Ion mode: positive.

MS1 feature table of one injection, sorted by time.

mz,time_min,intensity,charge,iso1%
146.030,1.09,3.1e3,-,-
255.010,1.09,2.9e3,-,-
171.995,1.09,2.8e3,-,-
216.053,1.09,9.5e3,-,-
218.151,1.10,7.6e3,-,-
277.144,1.10,7.4e3,-,-
189.006,1.11,5.6e3,-,-
279.096,1.12,6.4e3,-,-
272.933,1.12,3.5e3,-,-
202.015,1.12,3.2e3,-,-
225.124,1.13,3.1e3,-,-
145.000,1.15,3.5e3,-,-
307.907,1.15,2.8e3,-,-
234.131,1.15,3.5e3,-,-
279.092,1.16,6.2e3,-,-
272.936,1.16,4.2e3,-,-
281.089,1.17,3.0e3,-,-
264.144,1.17,4.4e3,-,-
255.010,1.17,3.5e3,-,-
258.133,1.18,1.3e4,-,-
230.138,1.18,9.4e3,1,12
175.046,1.18,2.8e3,-,-
246.132,1.18,1.5e4,-,-
130.016,1.18,3.6e3,-,-
296.062,1.19,3.9e3,-,-
111.009,1.19,4.3e3,-,-
255.006,1.19,3.4e3,-,-
307.911,1.19,3.2e3,-,-
273.955,1.20,1.4e4,-,-
126.990,1.21,4.3e3,-,-
241.979,1.21,3.5e3,-,-
236.999,1.22,3.9e3,-,-
272.933,1.22,4.2e3,-,-
176.554,1.23,4.1e3,-,-
218.148,1.24,9.9e3,-,-
325.916,1.24,3.2e3,-,-
273.951,1.25,1.0e4,-,-
232.927,1.25,5.6e3,-,-
130.966,1.25,1.5e4,-,-
185.023,1.25,5.0e3,-,-
153.066,1.25,4.1e3,-,-
195.112,1.26,3.5e3,-,-
239.962,1.26,3.1e3,-,-
255.943,1.27,7.5e3,-,-
218.977,1.27,4.6e3,-,-
158.961,1.27,7.6e3,-,-
272.936,1.28,4.2e3,-,-
130.016,1.28,3.8e3,-,-
274.965,1.28,3.7e3,-,-
289.927,1.28,3.5e3,-,-
146.978,1.28,3.0e3,-,-
218.148,1.28,1.1e4,-,-
145.004,1.28,3.3e3,-,-
220.166,1.28,3.2e3,-,-
101.950,1.29,4.1e3,-,-
255.006,1.29,3.4e3,-,-
239.966,1.29,3.3e3,-,-
264.144,1.29,4.8e3,-,-
261.898,1.29,2.9e3,1,21
220.023,1.30,5.6e3,-,-
137.970,1.31,3.1e3,-,-
129.979,1.33,3.7e3,-,-
167.007,1.35,8.5e3,-,-
211.143,1.35,5.9e3,-,-
279.092,1.35,6.8e3,-,-
122.529,1.35,5.4e3,-,-
93.010,1.35,4.8e3,-,-
210.058,1.35,3.1e3,-,-
124.991,1.35,3.0e3,-,-
248.010,1.35,2.8e3,-,-
226.037,1.36,1.8e4,1,10
231.017,1.36,1.6e4,1,14
331.069,1.36,1.3e4,1,14
314.968,1.36,8.3e3,-,-
166.038,1.36,6.5e3,2,20
282.982,1.36,6.3e3,-,-
248.007,1.36,3.2e3,-,-
113.523,1.36,9.1e3,-,-
169.045,1.36,7.8e3,-,-
102.014,1.36,6.3e3,-,-
197.027,1.36,4.5e3,-,-
200.988,1.36,3.8e3,-,-
104.518,1.36,3.6e3,-,-
213.006,1.36,3.2e3,-,-
199.553,1.37,3.1e3,-,-
258.133,1.37,4.5e3,-,-
301.074,1.37,3.6e3,-,-
216.086,1.38,3.3e3,-,-
272.933,1.38,3.3e3,-,-
146.975,1.40,3.3e3,-,-
186.050,1.41,5.7e3,-,-
176.556,1.41,3.8e3,-,-
225.121,1.41,3.2e3,-,-
236.995,1.42,3.8e3,-,-
273.951,1.43,1.1e4,-,-
272.936,1.44,4.9e3,-,-
274.965,1.45,3.4e3,-,-
130.016,1.45,3.7e3,-,-
255.010,1.45,3.6e3,-,-
220.023,1.46,5.5e3,-,-
111.010,1.46,4.7e3,-,-
159.027,1.47,8.3e3,-,-
353.040,1.47,6.7e3,-,-
152.056,1.47,3.6e3,-,-
229.152,1.47,6.2e3,-,-
255.006,1.47,3.7e3,-,-
255.945,1.48,7.7e3,-,-
220.999,1.48,5.6e3,-,-
279.092,1.49,5.7e3,-,-
266.882,1.49,2.7e3,-,-
126.991,1.50,4.2e3,-,-
208.943,1.51,3.8e3,-,-
146.978,1.51,3.1e3,-,-
236.995,1.51,4.0e3,-,-
274.965,1.51,3.2e3,-,-
198.941,1.52,1.8e4,-,-
77.038,1.52,1.8e4,-,-
188.917,1.52,1.1e4,-,-
318.876,1.52,1.1e4,-,-
197.172,1.52,9.8e3,-,-
151.035,1.52,9.4e3,-,-
259.989,1.52,8.3e3,-,-
101.950,1.52,3.8e3,-,-
86.095,1.52,3.3e3,-,-
132.902,1.52,3.0e3,-,-
317.051,1.52,2.8e3,-,-
257.975,1.53,6.8e3,-,-
176.554,1.53,4.4e3,-,-
182.984,1.53,4.2e3,-,-
239.966,1.53,4.1e3,-,-
307.906,1.53,3.7e3,-,-
325.916,1.53,3.5e3,-,-
173.928,1.53,2.8e3,-,-
218.977,1.54,5.3e3,-,-
169.048,1.54,3.0e3,-,-
129.979,1.55,4.2e3,-,-
218.151,1.55,1.2e4,-,-
220.023,1.55,5.8e3,-,-
220.166,1.56,3.7e3,-,-
137.970,1.57,2.9e3,-,-
274.968,1.58,3.3e3,-,-
158.962,1.58,7.6e3,-,-
255.942,1.58,7.4e3,-,-
241.976,1.58,3.6e3,-,-
279.910,1.60,3.6e3,-,-
274.965,1.60,3.5e3,-,-
272.933,1.60,5.1e3,-,-
257.979,1.61,5.8e3,-,-
185.114,1.61,5.2e3,-,-
261.898,1.61,2.7e3,-,-
146.974,1.61,3.3e3,-,-
307.911,1.62,3.0e3,-,-
173.929,1.62,2.9e3,-,-
249.918,1.62,2.8e3,-,-
112.006,1.63,4.8e3,-,-
126.994,1.63,4.1e3,-,-
181.133,1.64,4.7e3,1,13
257.975,1.66,6.0e3,-,-
126.990,1.66,4.2e3,-,-
146.977,1.66,2.9e3,-,-
236.999,1.66,3.5e3,-,-
173.078,1.67,9.2e3,-,-
216.086,1.67,3.3e3,-,-
255.010,1.68,3.2e3,-,-
130.016,1.68,3.9e3,-,-
266.882,1.68,2.9e3,-,-
243.114,1.69,2.7e3,-,-
279.910,1.69,3.3e3,-,-
273.955,1.70,1.4e4,-,-
159.969,1.70,9.8e3,-,-
220.023,1.70,7.2e3,-,-
195.961,1.70,5.4e3,-,-
307.905,1.70,3.3e3,-,-
243.117,1.70,3.1e3,-,-
236.999,1.70,4.2e3,-,-
272.933,1.71,5.1e3,-,-
290.945,1.72,8.6e3,-,-
255.945,1.72,7.5e3,-,-
357.077,1.72,3.3e3,-,-
185.561,1.72,3.5e3,-,-
147.990,1.72,2.9e3,-,-
79.018,1.73,7.9e3,-,-
257.979,1.73,7.2e3,-,-
218.977,1.73,4.3e3,-,-
118.122,1.74,1.0e4,-,-
187.056,1.74,5.7e3,-,-
255.006,1.74,3.4e3,-,-
88.023,1.75,3.4e3,-,-
203.034,1.76,9.0e3,-,-
162.007,1.76,4.4e3,-,-
243.015,1.76,3.2e3,-,-
275.073,1.77,5.5e3,-,-
291.048,1.77,4.2e3,-,-
134.117,1.77,1.3e4,-,-
123.054,1.77,8.8e3,-,-
137.045,1.77,6.9e3,-,-
169.046,1.77,4.4e3,-,-
178.542,1.77,3.3e3,-,-
343.046,1.78,5.7e3,-,-
281.072,1.78,5.0e3,-,-
